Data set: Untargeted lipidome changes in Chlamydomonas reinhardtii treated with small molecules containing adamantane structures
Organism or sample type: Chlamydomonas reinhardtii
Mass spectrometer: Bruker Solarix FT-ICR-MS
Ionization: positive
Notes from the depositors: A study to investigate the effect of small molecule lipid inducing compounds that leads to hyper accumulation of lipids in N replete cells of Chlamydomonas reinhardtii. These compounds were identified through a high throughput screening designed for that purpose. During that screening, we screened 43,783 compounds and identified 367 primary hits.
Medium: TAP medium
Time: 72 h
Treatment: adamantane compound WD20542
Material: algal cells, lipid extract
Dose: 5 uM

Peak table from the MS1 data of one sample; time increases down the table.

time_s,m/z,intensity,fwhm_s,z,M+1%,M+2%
1235,785.551,5.6e6,4,1,23,-
1235,760.422,3.4e6,8,-,-,-
1235,645.472,2.7e6,9,-,-,-
1235,760.370,2.6e6,11,1,50,-
1235,760.483,2.1e6,13,-,-,-
1235,892.610,2.0e6,18,-,-,-
1236,1936.494,5.7e6,10,-,-,-
1236,786.565,3.9e6,5,-,-,-
1236,892.567,2.3e6,18,1,48,-
1236,645.498,1.9e6,5,-,-,-
1237,760.458,5.0e6,13,1,51,-
1237,848.485,2.0e6,21,-,-,-
1238,784.518,2.2e6,7,1,47,-
1238,848.543,2.0e6,18,-,-,-
1238,946.544,1.9e6,11,1,50,-
1238,761.425,1.7e6,13,-,-,-
1238,462.238,7.0e6,11,2,52,-
1238,804.537,3.5e6,13,1,48,-
1238,804.580,3.4e6,5,-,-,-
1238,761.558,2.0e6,21,-,-,-
1238,892.620,1.9e6,12,-,-,-
1239,1940.689,4.4e6,5,-,-,-
1239,784.565,3.8e6,11,1,48,-
1239,1944.900,2.9e6,25,-,-,-
1239,462.262,2.9e6,9,2,54,-
1239,783.544,2.0e6,11,-,-,-
1240,760.554,3.6e6,23,-,-,-
1240,805.574,1.9e6,17,-,-,-
1240,1668.838,1.7e6,10,1,91,-
1241,760.514,3.3e6,13,-,-,-
1241,645.574,2.7e6,6,-,-,-
1241,645.108,2.0e6,6,-,-,-
1242,1936.523,5.5e6,24,-,-,-
1242,784.456,2.7e6,18,-,-,-
1244,678.391,6.8e6,15,1,44,12
1244,1928.189,4.3e6,24,-,-,-
1244,780.520,3.2e6,13,-,-,-
1244,717.508,1.8e6,15,-,-,-
1244,339.222,3.3e6,13,2,44,-
1244,948.556,1.9e6,11,1,60,-
